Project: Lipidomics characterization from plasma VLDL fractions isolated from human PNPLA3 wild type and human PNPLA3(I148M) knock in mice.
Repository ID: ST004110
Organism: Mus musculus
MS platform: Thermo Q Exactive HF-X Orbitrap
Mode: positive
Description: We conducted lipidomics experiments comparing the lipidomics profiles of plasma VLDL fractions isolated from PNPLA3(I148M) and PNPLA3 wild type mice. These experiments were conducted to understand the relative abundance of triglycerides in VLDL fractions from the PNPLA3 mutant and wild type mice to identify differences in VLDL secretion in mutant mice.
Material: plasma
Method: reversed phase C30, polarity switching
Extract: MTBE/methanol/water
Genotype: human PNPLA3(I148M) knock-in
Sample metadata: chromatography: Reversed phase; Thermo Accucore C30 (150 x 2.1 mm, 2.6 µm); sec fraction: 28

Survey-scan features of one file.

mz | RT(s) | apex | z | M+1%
716.630 | 1367 | 2.7e5 | - | -
299.273 | 1367 | 2.7e5 | - | -
211.097 | 1367 | 2.5e5 | - | -
475.394 | 1367 | 2.3e5 | - | -
310.311 | 1367 | 2.1e5 | - | -
207.211 | 1367 | 2.0e5 | - | -
554.533 | 1367 | 1.8e5 | - | -
719.650 | 1368 | 3.5e5 | - | -
332.149 | 1368 | 3.0e5 | - | -
452.358 | 1368 | 2.2e5 | - | -
222.171 | 1368 | 2.1e5 | - | -
263.187 | 1368 | 2.1e5 | - | -
328.285 | 1368 | 1.9e5 | - | -
363.311 | 1369 | 3.5e5 | - | -
665.600 | 1369 | 3.1e5 | - | -
537.506 | 1369 | 2.8e5 | - | -
360.181 | 1369 | 2.1e5 | - | -
666.659 | 1370 | 7.6e5 | 1 | 32
278.269 | 1370 | 4.1e5 | - | -
1043.030 | 1370 | 3.3e5 | - | -
565.558 | 1370 | 2.1e5 | - | -
212.176 | 1370 | 1.8e5 | - | -
838.823 | 1371 | 1.1e6 | 1 | 67
694.650 | 1371 | 4.4e5 | 1 | 57
1070.058 | 1371 | 4.1e5 | - | -
961.897 | 1371 | 3.5e5 | - | -
960.896 | 1371 | 3.3e5 | - | -
313.996 | 1371 | 2.1e5 | - | -
209.165 | 1371 | 1.8e5 | - | -
714.619 | 1371 | 1.7e5 | - | -
774.692 | 1372 | 5.0e5 | - | -
875.757 | 1372 | 2.7e5 | - | -
771.672 | 1372 | 1.8e5 | - | -
658.511 | 1372 | 1.8e5 | - | -
790.687 | 1373 | 6.4e5 | - | -
751.518 | 1373 | 4.9e5 | 1 | 56
748.525 | 1373 | 3.1e5 | - | -
266.173 | 1373 | 2.4e5 | - | -
859.762 | 1373 | 2.1e5 | - | -
263.082 | 1373 | 1.8e5 | - | -
222.135 | 1373 | 1.8e5 | - | -
310.235 | 1373 | 5.0e5 | - | -
376.319 | 1373 | 3.8e5 | - | -
994.073 | 1373 | 2.9e5 | - | -
207.085 | 1373 | 2.7e5 | - | -
937.006 | 1373 | 2.4e5 | 1 | 68
287.147 | 1373 | 1.9e5 | - | -
255.106 | 1374 | 9.0e5 | - | -
355.282 | 1374 | 5.7e5 | - | -
215.125 | 1374 | 5.2e5 | - | -
374.303 | 1374 | 3.8e5 | - | -
965.038 | 1374 | 3.2e5 | - | -
685.437 | 1374 | 2.5e5 | - | -
709.614 | 1374 | 2.3e5 | - | -
934.880 | 1375 | 4.9e5 | 1 | 70
992.902 | 1375 | 3.1e5 | - | -
344.176 | 1375 | 2.6e5 | - | -
341.266 | 1375 | 2.2e5 | - | -
215.175 | 1375 | 2.0e5 | - | -
270.143 | 1375 | 2.0e5 | - | -
765.720 | 1375 | 1.9e5 | - | -
390.298 | 1375 | 1.8e5 | - | -
289.162 | 1376 | 2.3e5 | - | -
365.136 | 1376 | 2.0e5 | - | -
773.787 | 1376 | 1.9e5 | - | -
683.657 | 1377 | 6.7e5 | 1 | 29
714.659 | 1378 | 3.2e5 | - | -
1000.900 | 1378 | 1.8e5 | - | -
243.211 | 1379 | 7.1e5 | - | -
257.226 | 1379 | 5.7e5 | - | -
231.159 | 1379 | 5.2e5 | - | -
287.273 | 1379 | 4.0e5 | - | -
261.242 | 1379 | 4.0e5 | - | -
203.180 | 1379 | 3.6e5 | - | -
247.242 | 1379 | 3.5e5 | - | -
993.937 | 1379 | 2.6e5 | - | -
279.158 | 1379 | 2.3e5 | - | -
371.102 | 1379 | 2.1e5 | - | -
577.571 | 1379 | 2.0e5 | - | -
658.511 | 1379 | 1.9e5 | - | -
222.171 | 1379 | 1.9e5 | - | -
424.349 | 1379 | 1.9e5 | - | -
303.180 | 1380 | 8.5e5 | - | -
386.378 | 1380 | 5.0e5 | - | -
259.242 | 1380 | 4.0e5 | - | -
338.217 | 1380 | 3.4e5 | - | -
233.226 | 1380 | 2.9e5 | - | -
371.316 | 1380 | 2.3e5 | - | -
381.341 | 1380 | 2.0e5 | - | -
453.325 | 1380 | 2.0e5 | - | -
384.348 | 1380 | 2.0e5 | - | -
713.656 | 1380 | 4.4e5 | - | -
723.513 | 1380 | 3.2e5 | - | -
219.211 | 1380 | 3.2e5 | - | -
215.180 | 1380 | 2.3e5 | - | -
430.364 | 1380 | 2.0e5 | - | -
360.180 | 1380 | 1.9e5 | - | -
364.306 | 1380 | 1.9e5 | - | -
510.405 | 1381 | 3.4e5 | - | -
549.539 | 1381 | 2.8e5 | - | -
248.124 | 1381 | 2.3e5 | - | -
1100.094 | 1381 | 1.7e5 | - | -
397.383 | 1382 | 1.2e6 | 1 | 32
773.689 | 1382 | 9.2e5 | - | -
966.885 | 1382 | 3.0e5 | - | -
696.666 | 1382 | 2.3e5 | - | -
571.462 | 1382 | 1.8e5 | - | -
908.865 | 1383 | 4.7e5 | 1 | 74
373.183 | 1383 | 1.8e5 | - | -
288.130 | 1383 | 1.7e5 | - | -
232.112 | 1385 | 4.0e5 | - | -
668.619 | 1385 | 1.9e5 | - | -
210.099 | 1385 | 1.9e5 | - | -
694.690 | 1385 | 1.8e5 | - | -
593.569 | 1385 | 1.8e5 | - | -
215.079 | 1386 | 4.6e5 | - | -
970.916 | 1386 | 2.2e5 | - | -
345.189 | 1387 | 1.8e5 | - | -
714.619 | 1388 | 3.0e5 | - | -
829.799 | 1388 | 2.6e5 | - | -
365.136 | 1388 | 2.6e5 | - | -
243.157 | 1388 | 1.9e5 | - | -
388.254 | 1388 | 2.6e5 | - | -
1049.132 | 1389 | 3.1e5 | - | -
966.041 | 1389 | 2.7e5 | - | -
619.600 | 1389 | 2.2e5 | - | -
938.011 | 1389 | 1.9e5 | - | -
496.385 | 1389 | 1.8e5 | - | -
746.660 | 1390 | 3.0e5 | - | -
1127.125 | 1390 | 3.0e5 | - | -
419.315 | 1390 | 1.9e5 | - | -
271.177 | 1390 | 1.9e5 | - | -
944.901 | 1391 | 5.2e5 | 1 | 68
1021.102 | 1391 | 3.5e5 | - | -
229.105 | 1391 | 2.0e5 | - | -
408.332 | 1392 | 2.2e5 | - | -
365.192 | 1392 | 1.8e5 | - | -
897.827 | 1394 | 1.9e5 | 1 | 85
268.110 | 1395 | 6.1e5 | - | -
343.246 | 1397 | 1.8e5 | - | -
743.678 | 1398 | 2.2e5 | - | -
406.329 | 1399 | 4.6e5 | - | -
246.128 | 1399 | 4.5e5 | - | -
320.256 | 1399 | 2.2e5 | - | -
384.347 | 1399 | 2.1e5 | - | -
1050.135 | 1399 | 1.9e5 | - | -
210.085 | 1400 | 2.1e5 | - | -
866.855 | 1401 | 1.1e6 | 1 | 58
918.887 | 1401 | 5.7e5 | - | -
279.106 | 1401 | 4.0e5 | - | -
785.689 | 1401 | 3.1e5 | - | -
686.656 | 1401 | 2.1e5 | - | -
765.720 | 1401 | 2.0e5 | - | -
337.105 | 1402 | 3.6e5 | - | -
308.243 | 1402 | 2.3e5 | - | -
217.120 | 1402 | 2.0e5 | - | -
286.238 | 1402 | 1.8e5 | - | -
547.289 | 1402 | 1.8e5 | - | -
1007.865 | 1404 | 4.1e5 | - | -
339.139 | 1405 | 4.9e5 | - | -
321.264 | 1405 | 1.9e5 | - | -
297.167 | 1407 | 1.9e5 | - | -
283.187 | 1408 | 1.9e5 | - | -
250.178 | 1409 | 1.0e6 | - | -
415.211 | 1409 | 3.7e5 | - | -
744.675 | 1409 | 2.3e5 | - | -
419.315 | 1409 | 1.9e5 | - | -
224.150 | 1409 | 1.8e5 | - | -
344.176 | 1409 | 4.2e5 | - | -
329.245 | 1409 | 1.8e5 | - | -
691.620 | 1410 | 3.3e5 | - | -
254.094 | 1412 | 5.7e5 | - | -
668.618 | 1413 | 2.1e5 | - | -
946.918 | 1414 | 5.3e5 | 1 | 82
542.427 | 1414 | 2.0e5 | - | -
769.693 | 1414 | 2.0e5 | - | -
301.126 | 1414 | 2.0e5 | - | -
235.118 | 1414 | 1.8e5 | - | -
393.333 | 1416 | 3.4e5 | - | -
432.281 | 1416 | 2.0e5 | - | -
204.124 | 1417 | 2.0e5 | - | -
261.196 | 1417 | 1.9e5 | - | -
374.303 | 1418 | 4.7e5 | - | -
294.155 | 1419 | 2.0e5 | - | -
669.629 | 1419 | 1.9e5 | - | -
524.368 | 1419 | 1.8e5 | - | -
313.198 | 1421 | 1.7e5 | - | -
537.506 | 1421 | 1.7e5 | - | -
216.160 | 1422 | 1.9e5 | - | -
740.702 | 1422 | 1.8e5 | - | -
211.097 | 1422 | 1.8e5 | - | -
920.901 | 1423 | 7.5e5 | 1 | 72
270.143 | 1423 | 2.5e5 | - | -
281.122 | 1424 | 3.8e5 | - | -
327.178 | 1424 | 1.8e5 | - | -
214.217 | 1424 | 1.8e5 | - | -
263.112 | 1427 | 1.8e5 | - | -
571.462 | 1427 | 1.7e5 | - | -
350.266 | 1429 | 4.2e5 | - | -
340.332 | 1429 | 2.3e5 | - | -
